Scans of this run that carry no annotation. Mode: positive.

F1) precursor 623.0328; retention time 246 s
[269.938, 12]
[289.944, 19]
[331.956, 22]
[351.960, 17]
[393.971, 41]
[413.978, 25]
[415.972, 19]
[455.987, 28]
[475.994, 32]
[477.991, 44]
[540.007, 68]
[541.013, 11]
[558.016, 25]
[623.032, 100]

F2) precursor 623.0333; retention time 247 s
[269.938, 18]
[289.944, 18]
[290.929, 17]
[331.954, 34]
[351.961, 21]
[393.971, 46]
[413.977, 32]
[415.972, 25]
[455.989, 32]
[475.994, 39]
[477.990, 46]
[540.007, 89]
[558.016, 31]
[623.032, 100]

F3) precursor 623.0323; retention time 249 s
[269.940, 10]
[289.943, 14]
[290.927, 11]
[331.954, 25]
[351.962, 18]
[393.971, 42]
[413.978, 25]
[415.974, 19]
[455.988, 27]
[475.994, 32]
[477.990, 41]
[540.005, 71]
[558.017, 26]
[623.032, 100]

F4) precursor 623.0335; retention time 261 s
[269.938, 11]
[289.944, 15]
[290.927, 10]
[331.954, 23]
[351.961, 20]
[393.972, 36]
[413.978, 22]
[415.973, 21]
[455.988, 31]
[475.995, 30]
[477.989, 42]
[540.005, 81]
[558.017, 32]
[623.031, 100]

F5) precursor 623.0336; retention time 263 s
[269.938, 10]
[289.943, 15]
[291.941, 9]
[331.954, 25]
[351.960, 17]
[393.971, 41]
[413.978, 18]
[415.973, 16]
[455.988, 32]
[475.994, 29]
[477.990, 42]
[540.006, 79]
[558.017, 20]
[623.031, 100]

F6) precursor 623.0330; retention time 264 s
[125.991, 12]
[289.944, 14]
[311.946, 11]
[331.954, 31]
[351.960, 17]
[393.971, 39]
[413.977, 22]
[415.972, 22]
[455.988, 25]
[475.994, 34]
[477.989, 44]
[540.006, 76]
[558.017, 26]
[623.032, 100]

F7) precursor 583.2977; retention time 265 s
[111.044, 3]
[128.071, 5]
[129.055, 3]
[159.113, 14]
[166.087, 3]
[172.097, 4]
[187.108, 6]
[214.109, 3]
[232.118, 100]
[233.121, 10]
[352.188, 7]

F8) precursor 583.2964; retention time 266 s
[104.070, 4]
[111.044, 3]
[128.071, 4]
[129.055, 3]
[159.113, 12]
[172.097, 4]
[187.108, 5]
[214.107, 4]
[232.118, 100]
[233.121, 11]
[352.188, 7]

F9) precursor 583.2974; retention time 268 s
[104.071, 4]
[111.044, 4]
[128.070, 5]
[159.113, 14]
[172.097, 4]
[187.108, 7]
[214.108, 4]
[232.119, 100]
[233.122, 12]
[352.187, 6]
[583.298, 3]

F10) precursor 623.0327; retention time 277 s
[269.937, 12]
[289.944, 15]
[331.955, 27]
[347.107, 14]
[351.961, 18]
[393.972, 40]
[413.977, 21]
[415.972, 21]
[455.987, 20]
[475.994, 34]
[477.990, 40]
[540.006, 73]
[558.019, 25]
[623.032, 100]

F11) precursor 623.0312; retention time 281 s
[125.992, 13]
[289.943, 14]
[331.954, 28]
[347.109, 15]
[351.959, 15]
[393.970, 34]
[413.975, 21]
[415.974, 20]
[455.990, 25]
[475.993, 30]
[477.990, 32]
[540.005, 71]
[558.017, 21]
[623.032, 100]

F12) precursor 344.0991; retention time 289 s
[84.080, 23]
[86.096, 41]
[139.084, 100]
[196.095, 26]
[344.099, 93]

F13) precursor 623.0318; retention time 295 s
[269.938, 12]
[289.944, 21]
[290.932, 11]
[331.955, 27]
[351.961, 17]
[393.972, 41]
[413.976, 23]
[415.974, 18]
[455.988, 25]
[475.995, 29]
[477.991, 35]
[540.006, 85]
[558.018, 35]
[623.032, 100]

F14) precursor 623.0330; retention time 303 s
[269.936, 14]
[289.944, 16]
[290.927, 11]
[331.955, 24]
[351.960, 20]
[393.971, 36]
[413.978, 22]
[415.972, 24]
[455.988, 29]
[475.994, 36]
[477.990, 38]
[540.006, 80]
[558.016, 31]
[623.033, 100]

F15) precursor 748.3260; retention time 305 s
[128.107, 13]
[153.066, 13]
[181.062, 8]
[196.109, 30]
[209.093, 34]
[222.125, 10]
[226.119, 60]
[237.087, 9]
[254.114, 18]
[255.098, 23]
[280.165, 14]
[308.162, 16]
[449.215, 15]
[748.325, 100]

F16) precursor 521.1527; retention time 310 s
[84.080, 5]
[86.095, 8]
[123.067, 17]
[167.016, 9]
[168.024, 7]
[213.003, 9]
[231.015, 42]
[291.145, 100]
[292.149, 17]
[521.151, 70]

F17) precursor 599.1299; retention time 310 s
[84.079, 3]
[86.096, 4]
[123.067, 6]
[245.948, 6]
[257.947, 47]
[258.953, 11]
[259.947, 6]
[272.974, 6]
[275.958, 33]
[290.981, 4]
[291.145, 100]
[292.148, 13]
[308.993, 16]
[599.129, 61]

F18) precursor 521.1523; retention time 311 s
[84.080, 5]
[86.096, 5]
[123.044, 5]
[123.066, 15]
[167.016, 9]
[168.024, 5]
[213.005, 9]
[231.015, 46]
[291.145, 100]
[292.148, 12]
[519.139, 6]
[521.151, 49]

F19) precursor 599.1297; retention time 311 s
[86.095, 4]
[123.066, 6]
[257.948, 53]
[258.953, 13]
[259.944, 5]
[260.936, 4]
[272.974, 7]
[275.958, 30]
[276.963, 5]
[290.982, 6]
[291.145, 100]
[292.150, 20]
[308.992, 15]
[599.129, 76]

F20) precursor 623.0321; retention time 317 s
[269.937, 12]
[289.944, 17]
[331.953, 24]
[351.960, 19]
[393.971, 43]
[413.976, 19]
[415.973, 21]
[455.989, 25]
[457.984, 11]
[475.994, 31]
[477.989, 45]
[540.007, 71]
[558.017, 31]
[623.032, 100]

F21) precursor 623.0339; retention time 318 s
[269.938, 15]
[289.943, 15]
[331.954, 26]
[351.962, 19]
[393.970, 41]
[413.978, 27]
[415.974, 22]
[455.987, 29]
[475.995, 28]
[477.990, 44]
[540.006, 77]
[541.013, 11]
[558.018, 28]
[623.031, 100]

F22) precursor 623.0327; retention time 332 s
[269.937, 17]
[289.944, 19]
[331.953, 26]
[351.960, 22]
[393.971, 42]
[413.977, 25]
[415.971, 20]
[455.987, 31]
[475.994, 34]
[477.989, 41]
[540.007, 83]
[541.012, 13]
[558.018, 32]
[623.032, 100]

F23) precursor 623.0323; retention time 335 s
[269.937, 12]
[289.945, 18]
[331.956, 21]
[351.962, 14]
[393.971, 38]
[413.979, 24]
[415.973, 21]
[455.988, 27]
[475.993, 29]
[477.989, 35]
[540.006, 74]
[541.008, 14]
[558.017, 26]
[623.031, 100]

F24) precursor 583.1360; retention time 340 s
[84.081, 6]
[123.066, 6]
[184.974, 6]
[198.988, 5]
[199.995, 10]
[212.967, 8]
[227.992, 14]
[246.002, 19]
[259.965, 8]
[291.146, 100]
[292.150, 11]
[292.997, 34]
[293.999, 7]
[583.134, 75]

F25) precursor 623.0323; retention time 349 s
[269.938, 10]
[289.943, 13]
[291.940, 9]
[331.953, 26]
[351.961, 11]
[393.971, 38]
[413.977, 21]
[415.975, 17]
[455.987, 18]
[475.993, 27]
[477.991, 41]
[540.006, 63]
[558.017, 21]
[623.032, 100]

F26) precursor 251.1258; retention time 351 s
[202.050, 2]
[251.126, 100]

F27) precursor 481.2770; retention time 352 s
[251.126, 100]
[252.129, 14]
[253.141, 48]
[254.144, 4]

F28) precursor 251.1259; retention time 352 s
[202.050, 2]
[251.126, 100]

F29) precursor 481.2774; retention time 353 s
[84.080, 3]
[120.080, 3]
[251.126, 100]
[252.130, 17]
[253.142, 83]
[254.144, 5]

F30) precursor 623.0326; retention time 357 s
[125.991, 13]
[269.938, 15]
[289.944, 15]
[331.954, 30]
[351.960, 15]
[393.970, 44]
[413.977, 31]
[415.974, 22]
[455.989, 33]
[475.994, 29]
[477.990, 46]
[540.006, 78]
[558.018, 32]
[623.033, 100]

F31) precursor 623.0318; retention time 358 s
[125.991, 14]
[289.944, 22]
[290.929, 17]
[331.954, 26]
[351.960, 21]
[393.972, 46]
[413.977, 28]
[415.973, 28]
[455.988, 33]
[475.992, 30]
[477.989, 49]
[540.007, 86]
[558.018, 29]
[623.031, 100]

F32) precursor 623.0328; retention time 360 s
[269.937, 11]
[289.945, 14]
[331.955, 22]
[351.961, 17]
[353.956, 12]
[393.971, 36]
[413.977, 22]
[415.973, 15]
[455.986, 22]
[475.993, 29]
[477.989, 40]
[540.006, 81]
[558.019, 31]
[623.032, 100]

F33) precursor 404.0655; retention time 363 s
[84.079, 5]
[210.005, 6]
[211.013, 28]
[225.029, 7]
[242.985, 7]
[258.008, 100]
[259.010, 12]
[260.005, 8]

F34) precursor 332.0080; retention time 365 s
[180.048, 17]
[198.005, 18]
[210.005, 17]
[211.012, 15]
[228.969, 11]
[239.007, 12]
[242.984, 11]
[243.992, 44]
[252.969, 11]
[270.980, 29]
[286.003, 100]
[287.005, 13]
[313.998, 56]
[332.009, 54]

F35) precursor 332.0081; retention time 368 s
[180.048, 20]
[198.005, 18]
[210.005, 21]
[211.012, 16]
[228.969, 17]
[238.001, 16]
[239.008, 14]
[243.993, 53]
[252.970, 17]
[270.980, 34]
[286.003, 100]
[287.006, 13]
[313.998, 36]
[332.008, 51]

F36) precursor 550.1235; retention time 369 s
[86.095, 6]
[211.012, 18]
[225.026, 5]
[258.008, 100]
[259.011, 12]
[260.004, 8]
[550.123, 12]

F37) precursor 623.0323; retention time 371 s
[269.937, 12]
[289.944, 16]
[290.929, 11]
[331.953, 27]
[351.961, 15]
[393.972, 39]
[413.977, 23]
[415.974, 17]
[455.988, 22]
[475.993, 25]
[477.990, 47]
[540.007, 70]
[558.017, 25]
[623.031, 100]

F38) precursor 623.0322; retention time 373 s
[125.990, 10]
[269.937, 9]
[289.944, 12]
[331.954, 23]
[351.961, 13]
[393.970, 39]
[413.978, 22]
[415.973, 18]
[455.989, 25]
[475.994, 30]
[477.991, 33]
[540.006, 64]
[558.018, 25]
[623.031, 100]

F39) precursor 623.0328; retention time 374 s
[125.991, 13]
[269.938, 14]
[289.943, 14]
[331.954, 25]
[351.961, 15]
[393.972, 33]
[413.979, 30]
[415.973, 22]
[455.987, 24]
[475.995, 30]
[477.990, 38]
[540.007, 77]
[558.017, 25]
[623.032, 100]

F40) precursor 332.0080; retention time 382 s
[180.048, 30]
[196.996, 14]
[198.004, 27]
[210.005, 23]
[211.012, 21]
[228.969, 17]
[239.007, 16]
[242.985, 15]
[243.992, 65]
[252.015, 16]
[270.979, 31]
[286.003, 100]
[313.998, 73]
[332.008, 46]

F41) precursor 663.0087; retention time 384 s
[243.994, 13]
[252.016, 4]
[271.987, 5]
[284.006, 3]
[285.015, 4]
[286.003, 75]
[287.006, 10]
[287.999, 5]
[313.998, 60]
[315.000, 7]
[315.995, 6]
[332.008, 100]
[333.011, 13]
[334.006, 12]

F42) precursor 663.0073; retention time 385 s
[243.992, 10]
[271.988, 4]
[285.011, 3]
[286.003, 73]
[287.005, 10]
[287.999, 8]
[313.998, 57]
[315.002, 8]
[315.994, 5]
[332.009, 100]
[333.011, 15]
[334.006, 9]

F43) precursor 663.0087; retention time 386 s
[243.992, 10]
[271.987, 5]
[284.006, 3]
[285.012, 5]
[286.003, 68]
[287.006, 9]
[287.999, 7]
[313.998, 44]
[315.000, 7]
[315.995, 5]
[332.008, 100]
[333.012, 14]
[334.005, 10]

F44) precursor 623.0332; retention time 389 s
[269.937, 11]
[289.943, 11]
[331.953, 20]
[351.962, 11]
[353.957, 10]
[393.971, 34]
[413.978, 25]
[415.973, 15]
[455.988, 23]
[475.993, 27]
[477.990, 37]
[540.007, 68]
[558.016, 27]
[623.032, 100]

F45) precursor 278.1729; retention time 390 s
[261.146, 9]
[278.174, 100]

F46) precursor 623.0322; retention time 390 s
[125.991, 11]
[289.945, 20]
[331.954, 21]
[351.961, 14]
[393.972, 43]
[413.977, 24]
[415.973, 22]
[455.986, 27]
[457.984, 11]
[475.995, 28]
[477.990, 40]
[540.005, 73]
[558.015, 24]
[623.031, 100]

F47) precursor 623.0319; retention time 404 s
[269.937, 14]
[289.944, 18]
[331.955, 28]
[351.960, 22]
[393.971, 47]
[413.979, 29]
[415.972, 19]
[455.989, 32]
[457.982, 13]
[475.994, 33]
[477.989, 45]
[540.007, 87]
[558.016, 35]
[623.032, 100]

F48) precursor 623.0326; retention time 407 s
[269.938, 11]
[289.945, 11]
[290.927, 13]
[331.953, 22]
[351.962, 13]
[393.970, 33]
[413.977, 22]
[415.974, 16]
[455.986, 27]
[475.993, 25]
[477.990, 35]
[540.007, 68]
[558.015, 22]
[623.030, 100]

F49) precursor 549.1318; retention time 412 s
[359.135, 4]
[437.129, 6]
[441.111, 11]
[442.114, 4]
[455.129, 4]
[469.100, 15]
[470.097, 7]
[473.077, 11]
[483.119, 4]
[501.073, 26]
[502.075, 6]
[531.119, 29]
[532.121, 8]
[549.132, 100]

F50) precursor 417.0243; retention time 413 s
[220.996, 9]
[224.020, 10]
[235.013, 26]
[252.969, 36]
[253.974, 9]
[262.000, 19]
[263.006, 12]
[267.992, 100]
[268.997, 17]
[269.990, 9]
[295.988, 40]
[313.998, 10]
[371.019, 25]
[417.025, 73]

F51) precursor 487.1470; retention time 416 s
[86.096, 4]
[393.139, 16]
[409.131, 4]
[411.099, 5]
[426.120, 4]
[429.105, 6]
[442.077, 4]
[453.106, 4]
[457.100, 39]
[458.103, 11]
[471.114, 11]
[472.122, 18]
[473.124, 5]
[487.146, 100]

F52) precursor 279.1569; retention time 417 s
[277.142, 7]
[279.157, 100]

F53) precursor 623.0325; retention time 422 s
[241.001, 11]
[269.937, 11]
[289.943, 16]
[331.954, 24]
[351.961, 15]
[393.971, 33]
[413.977, 16]
[415.972, 19]
[455.987, 26]
[475.993, 26]
[477.991, 37]
[540.007, 65]
[558.017, 21]
[623.033, 100]

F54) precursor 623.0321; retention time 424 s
[240.998, 16]
[269.939, 17]
[289.942, 19]
[331.955, 31]
[351.961, 20]
[393.971, 54]
[413.977, 27]
[415.972, 25]
[455.990, 35]
[475.993, 39]
[477.989, 50]
[540.007, 88]
[558.017, 33]
[623.032, 100]

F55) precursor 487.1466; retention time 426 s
[393.139, 15]
[394.141, 3]
[411.095, 6]
[426.119, 5]
[429.106, 7]
[442.079, 3]
[453.106, 5]
[457.100, 42]
[458.104, 10]
[459.100, 4]
[471.117, 13]
[472.123, 18]
[473.125, 5]
[487.147, 100]

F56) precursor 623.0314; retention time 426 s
[125.991, 15]
[289.943, 22]
[290.928, 14]
[331.954, 22]
[351.961, 23]
[393.971, 43]
[413.977, 25]
[415.973, 23]
[455.988, 27]
[475.995, 29]
[477.990, 50]
[540.006, 81]
[558.019, 37]
[623.032, 100]

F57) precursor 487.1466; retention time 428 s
[393.138, 12]
[411.094, 5]
[426.119, 3]
[429.104, 5]
[442.075, 2]
[443.119, 3]
[453.105, 5]
[457.100, 35]
[458.104, 8]
[459.099, 3]
[471.116, 12]
[472.121, 13]
[473.125, 4]
[487.146, 100]

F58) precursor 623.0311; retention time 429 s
[269.937, 17]
[289.943, 19]
[290.928, 13]
[331.953, 26]
[351.960, 17]
[393.970, 41]
[413.977, 25]
[415.973, 21]
[455.988, 29]
[475.994, 32]
[477.990, 47]
[540.005, 74]
[558.017, 28]
[623.031, 100]

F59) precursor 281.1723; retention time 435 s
[279.157, 29]
[281.172, 100]

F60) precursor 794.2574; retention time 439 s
[184.054, 80]
[198.033, 7]
[212.049, 15]
[241.076, 98]
[242.079, 9]
[269.072, 12]
[271.108, 100]
[272.112, 17]
[299.105, 7]
[439.138, 13]
[496.161, 8]
[567.166, 30]
[568.167, 8]
[794.254, 44]

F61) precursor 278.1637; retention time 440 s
[93.070, 100]
[95.086, 97]
[149.023, 92]
[158.078, 100]
[241.180, 100]

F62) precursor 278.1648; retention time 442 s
[93.069, 100]
[95.085, 71]

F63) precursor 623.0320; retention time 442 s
[181.086, 43]
[289.943, 20]
[331.956, 34]
[351.961, 25]
[393.971, 44]
[413.978, 30]
[415.972, 26]
[455.988, 31]
[475.996, 38]
[477.990, 48]
[540.007, 86]
[558.017, 30]
[621.151, 40]
[623.032, 100]

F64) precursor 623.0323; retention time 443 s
[125.991, 15]
[181.086, 43]
[331.955, 21]
[393.970, 43]
[413.976, 28]
[415.973, 19]
[421.047, 19]
[455.987, 25]
[475.995, 29]
[477.990, 45]
[540.006, 79]
[558.017, 27]
[621.150, 42]
[623.031, 100]

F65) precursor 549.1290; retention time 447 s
[181.086, 34]
[232.096, 6]
[261.009, 4]
[291.144, 12]
[300.029, 6]
[363.041, 29]
[427.143, 5]
[441.160, 6]
[459.116, 10]
[473.130, 16]
[474.139, 28]
[475.140, 9]
[521.136, 7]
[549.129, 100]

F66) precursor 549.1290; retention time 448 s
[181.086, 56]
[232.097, 8]
[261.007, 8]
[291.146, 18]
[363.040, 38]
[364.043, 7]
[427.143, 7]
[441.160, 8]
[459.115, 10]
[473.132, 19]
[474.139, 33]
[475.142, 9]
[521.134, 9]
[549.129, 100]

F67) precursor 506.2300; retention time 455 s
[151.051, 9]
[153.065, 20]
[166.050, 26]
[184.061, 22]
[196.108, 47]
[209.092, 100]
[210.096, 13]
[226.119, 23]
[236.140, 33]
[254.114, 15]
[282.145, 35]
[365.661, 9]
[477.211, 10]
[506.231, 9]

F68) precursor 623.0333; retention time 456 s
[181.085, 16]
[291.939, 18]
[331.955, 25]
[351.960, 18]
[393.971, 48]
[413.977, 30]
[415.974, 26]
[455.988, 28]
[475.994, 42]
[477.990, 41]
[540.007, 75]
[558.017, 28]
[621.150, 17]
[623.032, 100]

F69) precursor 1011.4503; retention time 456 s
[196.108, 12]
[209.092, 23]
[224.103, 10]
[226.119, 33]
[236.103, 10]
[237.088, 7]
[254.114, 37]
[282.145, 6]
[308.162, 10]
[449.215, 38]
[450.218, 10]
[459.198, 7]
[477.209, 12]
[1011.450, 100]

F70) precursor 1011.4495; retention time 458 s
[196.108, 12]
[209.092, 22]
[224.104, 8]
[226.119, 25]
[236.104, 8]
[237.086, 7]
[254.114, 34]
[282.144, 5]
[308.160, 10]
[431.203, 5]
[449.215, 30]
[450.217, 6]
[477.210, 9]
[1011.451, 100]

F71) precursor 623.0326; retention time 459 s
[181.086, 18]
[289.943, 17]
[331.954, 26]
[351.961, 17]
[393.971, 35]
[413.978, 25]
[415.973, 19]
[455.987, 24]
[475.993, 34]
[477.990, 38]
[540.006, 75]
[558.017, 28]
[621.147, 18]
[623.031, 100]

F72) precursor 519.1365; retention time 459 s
[123.066, 37]
[180.995, 28]
[181.086, 22]
[199.007, 17]
[201.004, 96]
[202.007, 12]
[228.998, 12]
[261.100, 6]
[275.116, 5]
[291.145, 100]
[292.149, 17]
[317.052, 12]
[517.159, 7]
[519.136, 81]

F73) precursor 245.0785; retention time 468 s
[166.986, 10]
[167.994, 12]
[181.971, 3]
[194.981, 20]
[195.989, 100]
[196.991, 14]
[197.986, 9]
[228.969, 24]
[229.971, 5]
[230.964, 5]
[245.079, 22]

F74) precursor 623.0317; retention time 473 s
[125.990, 16]
[269.938, 16]
[295.116, 38]
[331.953, 25]
[353.229, 26]
[393.971, 48]
[413.977, 21]
[415.972, 21]
[455.987, 29]
[475.994, 26]
[477.989, 36]
[540.007, 71]
[558.017, 25]
[623.031, 100]

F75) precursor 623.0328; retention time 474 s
[289.944, 14]
[295.117, 32]
[331.954, 27]
[351.959, 17]
[353.230, 19]
[393.971, 43]
[413.978, 29]
[415.973, 25]
[455.987, 26]
[475.994, 29]
[477.989, 41]
[540.007, 85]
[558.016, 29]
[623.031, 100]

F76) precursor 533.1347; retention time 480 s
[439.126, 6]
[457.084, 8]
[485.131, 17]
[486.134, 5]
[503.088, 26]
[504.091, 8]
[505.087, 3]
[517.104, 8]
[518.109, 5]
[533.134, 100]

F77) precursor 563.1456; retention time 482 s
[181.086, 100]
[182.089, 11]
[189.124, 3]
[201.079, 3]
[232.097, 16]
[300.029, 16]
[332.997, 3]
[363.040, 72]
[364.044, 15]
[365.037, 9]
[531.119, 8]
[533.110, 4]
[563.145, 69]

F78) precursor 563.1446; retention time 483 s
[181.086, 100]
[182.090, 10]
[201.079, 3]
[232.097, 17]
[300.029, 18]
[301.032, 3]
[332.992, 5]
[348.018, 4]
[363.040, 81]
[364.042, 15]
[365.038, 8]
[531.119, 8]
[532.120, 3]
[563.144, 80]

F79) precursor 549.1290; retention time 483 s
[126.055, 5]
[204.086, 7]
[326.271, 9]
[501.074, 11]
[531.119, 13]
[547.114, 10]
[549.128, 100]

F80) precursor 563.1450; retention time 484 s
[181.086, 100]
[182.089, 9]
[232.097, 17]
[300.030, 14]
[315.037, 3]
[332.994, 5]
[348.017, 4]
[363.040, 80]
[364.044, 15]
[365.038, 9]
[531.119, 9]
[563.144, 76]

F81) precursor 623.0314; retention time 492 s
[125.991, 19]
[269.937, 14]
[289.943, 21]
[331.954, 34]
[351.959, 19]
[393.972, 45]
[413.977, 29]
[415.974, 22]
[455.988, 26]
[475.995, 40]
[477.990, 45]
[540.006, 79]
[558.017, 36]
[623.033, 100]

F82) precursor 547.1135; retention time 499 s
[434.158, 34]
[435.162, 7]
[439.144, 5]
[467.138, 90]
[468.141, 25]
[469.142, 7]
[485.095, 11]
[500.117, 17]
[501.121, 4]
[547.113, 100]

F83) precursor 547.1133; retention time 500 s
[434.159, 32]
[435.163, 10]
[439.146, 4]
[453.121, 4]
[467.139, 100]
[468.142, 25]
[469.140, 6]
[485.096, 11]
[500.118, 13]
[501.121, 3]
[547.113, 78]

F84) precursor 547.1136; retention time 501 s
[434.159, 30]
[435.161, 8]
[437.092, 4]
[439.144, 3]
[453.121, 4]
[467.139, 97]
[468.142, 27]
[469.138, 7]
[485.095, 11]
[500.117, 15]
[501.121, 5]
[547.113, 100]

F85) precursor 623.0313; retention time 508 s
[269.938, 14]
[289.944, 17]
[291.939, 11]
[331.953, 26]
[351.961, 17]
[393.970, 40]
[413.978, 24]
[415.973, 19]
[455.988, 29]
[475.994, 34]
[477.990, 41]
[540.006, 75]
[558.018, 31]
[623.032, 100]

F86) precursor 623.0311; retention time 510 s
[125.991, 17]
[269.938, 13]
[289.943, 17]
[331.953, 24]
[351.960, 18]
[393.971, 41]
[413.977, 25]
[415.971, 23]
[455.987, 26]
[475.993, 26]
[477.992, 39]
[540.006, 72]
[558.016, 25]
[623.033, 100]

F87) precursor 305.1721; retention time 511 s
[305.172, 100]

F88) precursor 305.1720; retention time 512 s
[305.173, 100]

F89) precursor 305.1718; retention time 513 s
[305.172, 100]

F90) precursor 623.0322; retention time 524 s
[269.937, 11]
[289.945, 13]
[290.927, 12]
[331.955, 25]
[351.960, 15]
[393.971, 30]
[413.977, 22]
[415.973, 16]
[455.987, 25]
[475.994, 29]
[477.988, 41]
[540.006, 64]
[558.017, 22]
[623.030, 100]

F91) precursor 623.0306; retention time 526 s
[269.937, 20]
[289.944, 21]
[291.939, 17]
[331.953, 39]
[351.960, 23]
[393.972, 44]
[413.978, 34]
[415.971, 31]
[455.988, 36]
[475.993, 43]
[477.989, 56]
[540.007, 99]
[558.018, 37]
[623.033, 100]

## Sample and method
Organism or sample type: Burkholderia cenocepacia
Acquired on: impact II
Medium: synthetic CF sputum medium (SCFM2)
Genotype: wild type
Method: positive mode, impact II
Strain: J2315
Title: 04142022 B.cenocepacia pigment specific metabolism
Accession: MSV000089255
